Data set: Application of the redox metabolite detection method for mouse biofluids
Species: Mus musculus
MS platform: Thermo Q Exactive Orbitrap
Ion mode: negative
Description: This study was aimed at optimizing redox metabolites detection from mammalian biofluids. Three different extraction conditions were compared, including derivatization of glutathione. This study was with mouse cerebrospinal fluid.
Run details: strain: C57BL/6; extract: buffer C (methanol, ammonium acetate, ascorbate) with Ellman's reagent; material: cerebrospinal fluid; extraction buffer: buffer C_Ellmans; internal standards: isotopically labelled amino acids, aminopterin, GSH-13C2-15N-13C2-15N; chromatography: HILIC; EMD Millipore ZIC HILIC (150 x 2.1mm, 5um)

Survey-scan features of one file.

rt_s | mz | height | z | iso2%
413 | 96.977 | 1.2e5 | - | -
413 | 151.026 | 8.8e4 | - | -
413 | 260.981 | 5.5e4 | - | -
413 | 179.989 | 4.8e4 | - | -
413 | 161.046 | 4.1e4 | - | -
413 | 126.020 | 3.5e4 | - | -
413 | 112.004 | 3.1e4 | - | -
413 | 96.985 | 3.1e4 | - | -
414 | 394.987 | 1.0e5 | - | -
415 | 134.047 | 3.7e4 | - | -
415 | 123.009 | 3.4e4 | - | -
416 | 185.112 | 1.2e5 | - | -
416 | 197.996 | 4.8e4 | - | -
416 | 127.077 | 3.8e4 | - | -
416 | 145.123 | 3.5e4 | - | -
418 | 103.999 | 4.9e4 | - | -
419 | 295.885 | 5.2e4 | - | -
419 | 390.982 | 4.8e4 | - | -
419 | 130.999 | 4.3e4 | - | -
419 | 136.974 | 3.6e4 | - | -
419 | 88.040 | 3.5e4 | - | -
421 | 458.903 | 1.9e5 | 1 | -
421 | 330.047 | 1.1e5 | - | -
421 | 394.944 | 1.1e5 | - | -
421 | 288.918 | 1.0e5 | - | -
421 | 298.047 | 3.9e4 | - | -
421 | 394.923 | 3.7e4 | - | -
421 | 164.056 | 3.4e4 | - | -
421 | 117.056 | 3.1e4 | - | -
422 | 87.009 | 5.1e5 | - | -
422 | 187.098 | 1.1e5 | - | -
422 | 152.996 | 6.4e4 | - | -
424 | 422.997 | 6.7e4 | - | -
424 | 307.003 | 3.7e4 | - | -
424 | 154.947 | 3.5e4 | - | -
425 | 586.993 | 1.6e5 | - | -
425 | 365.976 | 7.4e4 | - | -
425 | 410.960 | 5.7e4 | - | -
425 | 292.964 | 3.7e4 | - | -
425 | 338.958 | 3.1e4 | - | -
425 | 364.991 | 5.7e5 | - | -
425 | 260.993 | 3.4e5 | 1 | -
425 | 350.976 | 2.7e5 | - | -
425 | 275.013 | 1.8e5 | - | -
425 | 276.988 | 1.7e5 | - | -
425 | 362.994 | 1.7e5 | - | -
425 | 332.063 | 1.7e5 | - | -
425 | 321.985 | 1.4e5 | - | -
425 | 303.975 | 1.2e5 | - | -
425 | 273.976 | 1.2e5 | - | -
425 | 275.979 | 1.2e5 | - | -
425 | 520.964 | 1.1e5 | - | -
425 | 228.013 | 8.6e4 | - | -
425 | 531.943 | 8.5e4 | - | -
425 | 379.007 | 6.8e4 | - | -
425 | 261.981 | 6.6e4 | - | -
425 | 277.996 | 6.0e4 | - | -
425 | 274.000 | 5.9e4 | - | -
427 | 122.086 | 2.4e5 | - | -
427 | 275.041 | 4.4e4 | - | -
427 | 170.028 | 3.8e4 | - | -
427 | 258.921 | 3.7e4 | - | -
428 | 116.072 | 8.7e4 | - | -
428 | 549.987 | 6.8e4 | 1 | -
428 | 154.087 | 5.1e4 | - | -
428 | 228.993 | 4.6e4 | - | -
428 | 185.082 | 4.5e4 | - | -
428 | 225.186 | 4.2e4 | - | -
428 | 100.012 | 3.4e4 | - | -
428 | 172.143 | 3.2e4 | - | -
430 | 107.050 | 3.9e4 | - | -
430 | 116.080 | 3.8e4 | - | -
431 | 350.976 | 5.6e5 | 1 | 7
431 | 275.013 | 4.3e5 | 1 | -
431 | 362.994 | 4.3e5 | 1 | -
431 | 276.988 | 4.2e5 | - | -
431 | 145.014 | 3.9e5 | - | -
431 | 391.034 | 3.5e5 | - | -
431 | 321.985 | 3.3e5 | 1 | -
431 | 275.979 | 3.1e5 | - | -
431 | 273.976 | 3.1e5 | 1 | -
431 | 303.975 | 2.8e5 | - | -
431 | 520.964 | 2.8e5 | 1 | -
431 | 416.947 | 2.6e5 | 1 | -
431 | 586.993 | 2.6e5 | 1 | -
431 | 812.923 | 2.5e5 | - | -
431 | 177.092 | 2.5e5 | - | -
431 | 409.044 | 2.3e5 | - | -
431 | 332.063 | 2.3e5 | 1 | -
431 | 330.047 | 2.1e5 | - | -
431 | 166.054 | 1.8e5 | - | -
431 | 261.981 | 1.8e5 | - | -
431 | 531.944 | 1.7e5 | 1 | -
431 | 228.013 | 1.7e5 | - | -
431 | 98.743 | 1.7e5 | - | -
431 | 184.961 | 1.6e5 | - | -
431 | 365.976 | 1.5e5 | - | -
431 | 381.970 | 1.4e5 | - | -
431 | 408.059 | 1.3e5 | - | -
431 | 398.957 | 1.2e5 | - | -
431 | 390.050 | 1.2e5 | - | -
431 | 261.150 | 1.2e5 | - | -
431 | 274.000 | 1.2e5 | - | -
431 | 196.979 | 1.2e5 | - | -
431 | 410.960 | 1.1e5 | - | -
431 | 232.974 | 1.1e5 | - | -
431 | 124.994 | 1.1e5 | - | -
431 | 242.982 | 9.5e4 | - | -
431 | 379.007 | 9.3e4 | - | -
431 | 343.968 | 8.6e4 | - | -
431 | 185.969 | 8.5e4 | - | -
431 | 153.992 | 8.2e4 | - | -
431 | 277.995 | 8.1e4 | - | -
431 | 390.037 | 8.0e4 | - | -
431 | 381.982 | 7.9e4 | - | -
431 | 302.052 | 7.6e4 | - | -
431 | 292.964 | 7.6e4 | - | -
431 | 301.011 | 6.2e4 | - | -
431 | 245.015 | 5.6e4 | - | -
431 | 219.969 | 5.2e4 | - | -
431 | 277.944 | 5.1e4 | - | -
431 | 135.986 | 5.1e4 | - | -
431 | 408.981 | 5.0e4 | - | -
431 | 594.979 | 4.9e4 | - | -
431 | 150.002 | 4.7e4 | - | -
431 | 345.058 | 4.6e4 | - | -
431 | 154.985 | 4.5e4 | - | -
431 | 278.983 | 4.4e4 | - | -
431 | 346.042 | 4.3e4 | - | -
431 | 212.018 | 4.2e4 | - | -
431 | 300.037 | 3.6e4 | - | -
431 | 425.085 | 3.6e4 | - | -
431 | 834.904 | 3.6e4 | - | -
431 | 426.070 | 3.3e4 | - | -
432 | 422.996 | 9.0e4 | - | -
432 | 244.007 | 4.6e4 | - | -
433 | 167.005 | 3.4e4 | - | -
433 | 661.122 | 3.3e4 | - | -
433 | 149.010 | 3.1e4 | - | -
434 | 322.998 | 7.3e4 | - | -
434 | 96.985 | 3.3e4 | - | -
435 | 394.944 | 1.2e5 | - | -
436 | 291.008 | 6.3e4 | - | -
436 | 102.056 | 4.7e4 | - | -
437 | 305.032 | 1.3e5 | 1 | -
437 | 460.901 | 1.1e5 | 1 | -
437 | 199.991 | 7.6e4 | - | -
437 | 578.931 | 6.7e4 | - | -
437 | 232.007 | 6.1e4 | - | -
437 | 92.022 | 5.8e4 | - | -
437 | 197.977 | 5.6e4 | - | -
437 | 185.118 | 3.9e4 | - | -
437 | 122.033 | 3.6e4 | - | -
437 | 134.047 | 3.5e4 | - | -
437 | 100.988 | 3.2e4 | - | -
437 | 105.936 | 3.2e4 | - | -
439 | 218.036 | 7.9e4 | - | -
439 | 103.999 | 4.4e4 | - | -
439 | 140.965 | 4.2e4 | - | -
439 | 208.993 | 4.2e4 | - | -
439 | 94.993 | 3.3e4 | - | -
440 | 297.047 | 1.9e5 | - | -
440 | 106.023 | 1.3e5 | - | -
440 | 208.046 | 3.5e4 | - | -
442 | 188.939 | 5.6e4 | - | -
442 | 197.996 | 4.5e4 | - | -
442 | 279.036 | 3.8e4 | - | -
443 | 219.032 | 3.2e5 | - | -
443 | 367.998 | 1.4e5 | - | -
443 | 149.046 | 3.5e4 | - | -
445 | 87.009 | 5.1e5 | - | -
445 | 120.070 | 1.4e5 | - | -
445 | 192.973 | 5.2e4 | - | -
445 | 107.024 | 3.5e4 | - | -
446 | 275.002 | 3.5e5 | - | -
446 | 223.028 | 7.7e4 | - | -
446 | 140.978 | 4.4e4 | - | -
446 | 220.147 | 3.9e4 | - | -
448 | 416.948 | 9.4e4 | 1 | -
448 | 350.976 | 7.3e4 | - | -
448 | 332.063 | 5.4e4 | - | -
448 | 276.988 | 5.2e4 | - | -
448 | 428.933 | 4.5e4 | - | -
448 | 302.052 | 3.3e4 | - | -
448 | 93.019 | 3.3e4 | - | -
448 | 161.046 | 3.2e4 | - | -
448 | 124.994 | 3.2e4 | - | -
449 | 276.005 | 4.6e4 | - | -
449 | 228.932 | 3.5e4 | - | -
451 | 190.094 | 3.1e5 | - | -
451 | 100.986 | 2.0e5 | - | -
451 | 180.067 | 1.3e5 | - | -
451 | 133.087 | 6.1e4 | - | -
451 | 210.034 | 4.1e4 | - | -
451 | 380.048 | 3.3e4 | - | -
452 | 197.996 | 5.2e4 | - | -
452 | 197.977 | 4.9e4 | - | -
452 | 130.999 | 4.5e4 | - | -
452 | 365.969 | 3.3e4 | - | -
454 | 341.975 | 1.2e5 | - | -
454 | 426.938 | 3.0e5 | - | -
454 | 790.942 | 2.6e5 | 1 | -
454 | 172.958 | 1.1e5 | - | -
454 | 151.061 | 9.8e4 | - | -
454 | 260.993 | 8.6e4 | 1 | -
454 | 276.987 | 6.8e4 | - | -
454 | 198.986 | 5.0e4 | - | -
454 | 303.036 | 4.7e4 | - | -
454 | 212.076 | 4.7e4 | - | -
454 | 200.986 | 3.9e4 | - | -
454 | 404.045 | 3.6e4 | - | -
454 | 178.096 | 3.3e4 | - | -
455 | 130.015 | 3.6e5 | - | -
455 | 152.981 | 1.6e5 | - | -
455 | 168.013 | 3.8e4 | - | -
455 | 156.943 | 3.4e4 | - | -
457 | 96.977 | 1.1e5 | - | -
457 | 114.020 | 4.0e4 | - | -
457 | 169.124 | 3.7e4 | - | -
457 | 154.948 | 3.7e4 | - | -
458 | 80.917 | 1.7e5 | - | -
458 | 78.919 | 1.5e5 | - | -
458 | 364.991 | 9.3e4 | - | -
458 | 197.996 | 4.8e4 | - | -
458 | 169.850 | 3.5e4 | - | -
458 | 99.045 | 3.4e4 | - | -
458 | 111.020 | 3.2e4 | - | -
460 | 426.937 | 2.7e5 | 1 | -
460 | 260.993 | 1.1e5 | - | -
460 | 416.948 | 8.1e4 | - | -
460 | 350.976 | 5.2e4 | - | -
460 | 252.994 | 3.8e4 | - | -
460 | 332.063 | 3.7e4 | - | -
460 | 341.833 | 1.2e5 | 1 | 37
460 | 339.835 | 8.2e4 | - | -
460 | 252.935 | 6.5e4 | - | -
460 | 288.957 | 5.5e4 | - | -
460 | 269.962 | 5.3e4 | - | -
460 | 122.968 | 5.0e4 | - | -
460 | 271.960 | 4.9e4 | - | -
460 | 222.765 | 4.8e4 | - | -
460 | 197.977 | 4.3e4 | - | -
460 | 224.763 | 3.8e4 | - | -
460 | 167.852 | 3.6e4 | - | -
460 | 224.083 | 3.5e4 | - | -
460 | 103.040 | 3.2e4 | - | -
461 | 198.954 | 4.1e4 | - | -
463 | 78.919 | 2.1e5 | - | -
463 | 295.885 | 9.4e4 | - | -
463 | 297.883 | 8.0e4 | - | -
463 | 254.933 | 5.3e4 | - | -
463 | 134.047 | 3.9e4 | - | -
463 | 172.143 | 3.3e4 | - | -
464 | 181.992 | 1.1e5 | - | -
464 | 249.150 | 6.1e4 | - | -
464 | 142.917 | 4.9e4 | - | -
466 | 790.942 | 4.6e5 | 1 | -
466 | 426.938 | 2.7e5 | 1 | -
466 | 229.987 | 1.9e5 | - | -
466 | 260.993 | 1.1e5 | - | -
466 | 321.985 | 6.9e4 | - | -
466 | 276.987 | 6.8e4 | - | -
466 | 275.979 | 4.2e4 | - | -
466 | 140.919 | 4.2e4 | - | -
466 | 273.976 | 4.1e4 | - | -
466 | 149.097 | 3.3e4 | - | -
467 | 99.009 | 6.3e5 | - | -
467 | 145.124 | 4.0e4 | - | -
467 | 93.001 | 3.7e4 | - | -
467 | 124.994 | 3.6e4 | - | -
469 | 96.977 | 9.6e4 | - | -
469 | 377.034 | 5.1e4 | - | -
469 | 247.994 | 4.1e4 | - | -
471 | 176.817 | 4.0e4 | - | -
471 | 315.034 | 3.8e4 | - | -
471 | 200.020 | 3.6e4 | - | -
471 | 158.965 | 3.4e4 | - | -
472 | 260.993 | 4.7e5 | 1 | -
472 | 350.976 | 3.6e5 | - | -
472 | 110.991 | 3.3e5 | - | -
472 | 364.991 | 3.1e5 | - | -
472 | 98.967 | 3.0e5 | - | -
472 | 276.987 | 3.0e5 | - | -
472 | 416.947 | 2.5e5 | 1 | -
472 | 321.985 | 2.2e5 | - | -
472 | 273.976 | 1.9e5 | - | -
472 | 380.986 | 1.9e5 | - | -
472 | 391.033 | 1.8e5 | 1 | -
472 | 586.993 | 1.7e5 | 1 | -
472 | 277.996 | 1.6e5 | - | -
472 | 275.979 | 1.5e5 | - | -
472 | 303.975 | 1.5e5 | - | -
472 | 531.943 | 1.5e5 | - | -
472 | 195.811 | 1.4e5 | - | -
472 | 160.992 | 9.9e4 | - | -
472 | 261.980 | 8.2e4 | - | -
472 | 154.985 | 7.2e4 | - | -
472 | 398.956 | 6.9e4 | - | -
472 | 277.944 | 6.1e4 | - | -
472 | 144.030 | 5.6e4 | - | -
472 | 408.059 | 5.5e4 | - | -
472 | 178.815 | 5.1e4 | - | -
472 | 235.121 | 5.0e4 | - | -
472 | 372.957 | 5.0e4 | - | -
472 | 136.878 | 4.6e4 | - | -
472 | 193.008 | 4.6e4 | - | -
472 | 292.965 | 4.6e4 | - | -
472 | 290.954 | 4.5e4 | - | -
472 | 137.967 | 4.5e4 | - | -
472 | 381.970 | 4.3e4 | - | -
472 | 390.037 | 4.2e4 | - | -
472 | 222.981 | 4.1e4 | - | -
472 | 138.002 | 4.0e4 | - | -
472 | 135.986 | 3.6e4 | - | -
472 | 201.041 | 3.4e4 | - | -
472 | 250.975 | 3.3e4 | - | -
472 | 474.906 | 3.3e4 | - | -
472 | 199.098 | 3.1e4 | - | -
473 | 458.910 | 7.3e4 | - | -
473 | 365.976 | 7.3e4 | - | -
473 | 409.044 | 7.1e4 | - | -
473 | 406.965 | 6.4e4 | 1 | -
473 | 362.042 | 5.2e4 | - | -
473 | 343.968 | 4.5e4 | - | -
474 | 363.038 | 2.2e5 | 1 | -
474 | 275.013 | 1.6e5 | - | -
474 | 362.994 | 1.5e5 | - | -
474 | 332.063 | 1.4e5 | - | -
474 | 302.052 | 7.5e4 | - | -
474 | 381.049 | 7.4e4 | - | -
474 | 381.981 | 7.1e4 | - | -
474 | 625.951 | 5.4e4 | - | -
474 | 410.960 | 5.3e4 | - | -
474 | 380.065 | 4.9e4 | - | -
474 | 148.994 | 4.6e4 | - | -
474 | 390.049 | 4.4e4 | - | -
474 | 379.069 | 4.1e4 | - | -
474 | 134.047 | 4.0e4 | - | -
474 | 159.066 | 3.7e4 | - | -
474 | 584.978 | 3.3e4 | - | -
475 | 220.984 | 7.5e4 | - | -
475 | 248.978 | 5.8e4 | - | -
475 | 359.049 | 5.5e4 | - | -
475 | 266.998 | 4.4e4 | - | -
475 | 138.875 | 4.0e4 | - | -
475 | 146.867 | 3.7e4 | - | -
475 | 185.118 | 3.2e4 | - | -
477 | 167.021 | 3.1e5 | - | -
477 | 330.919 | 5.4e4 | - | -
477 | 173.082 | 5.1e4 | - | -
477 | 208.935 | 4.4e4 | - | -
477 | 137.024 | 3.8e4 | - | -
477 | 172.143 | 3.3e4 | - | -
477 | 169.087 | 3.1e4 | - | -
478 | 98.967 | 4.2e5 | - | -
478 | 152.996 | 5.5e4 | - | -
478 | 135.045 | 3.9e4 | - | -
478 | 166.015 | 3.4e4 | - | -
480 | 790.942 | 4.9e5 | - | -
480 | 426.938 | 2.5e5 | 1 | 14
480 | 201.052 | 1.2e5 | - | -
480 | 215.033 | 1.0e5 | - | -
480 | 586.993 | 9.6e4 | - | -
480 | 229.987 | 9.3e4 | - | -
480 | 135.024 | 8.4e4 | - | -
480 | 332.063 | 8.4e4 | - | -
480 | 211.001 | 8.2e4 | - | -
480 | 260.993 | 8.2e4 | 1 | -
480 | 416.948 | 7.0e4 | - | -
480 | 276.987 | 6.8e4 | - | -
480 | 364.991 | 6.6e4 | - | -
480 | 362.994 | 5.1e4 | - | -
480 | 116.035 | 3.6e4 | - | -
480 | 275.979 | 3.1e4 | - | -
481 | 382.965 | 2.2e5 | 1 | -
481 | 306.052 | 1.6e5 | - | -
481 | 365.054 | 1.6e5 | - | -
481 | 323.079 | 6.5e4 | - | -
481 | 578.950 | 5.8e4 | - | -
481 | 321.045 | 4.9e4 | - | -
481 | 226.013 | 5.4e5 | 1 | 31
481 | 101.024 | 4.3e5 | - | -
481 | 355.052 | 2.4e5 | 1 | -
481 | 94.925 | 2.3e5 | - | -
481 | 213.982 | 2.3e5 | - | -
481 | 337.058 | 2.2e5 | 1 | -
481 | 244.023 | 1.8e5 | - | -
481 | 133.014 | 1.3e5 | - | -
481 | 336.046 | 9.9e4 | - | -
481 | 199.805 | 9.3e4 | - | -
481 | 339.074 | 9.1e4 | - | -
481 | 155.000 | 8.1e4 | - | -
481 | 562.954 | 7.8e4 | - | -
481 | 84.009 | 7.2e4 | - | -
481 | 136.863 | 7.0e4 | - | -
481 | 291.008 | 6.1e4 | - | -
481 | 113.024 | 5.6e4 | - | -
481 | 162.041 | 5.4e4 | - | -
481 | 269.014 | 5.3e4 | - | -
481 | 336.062 | 4.5e4 | - | -
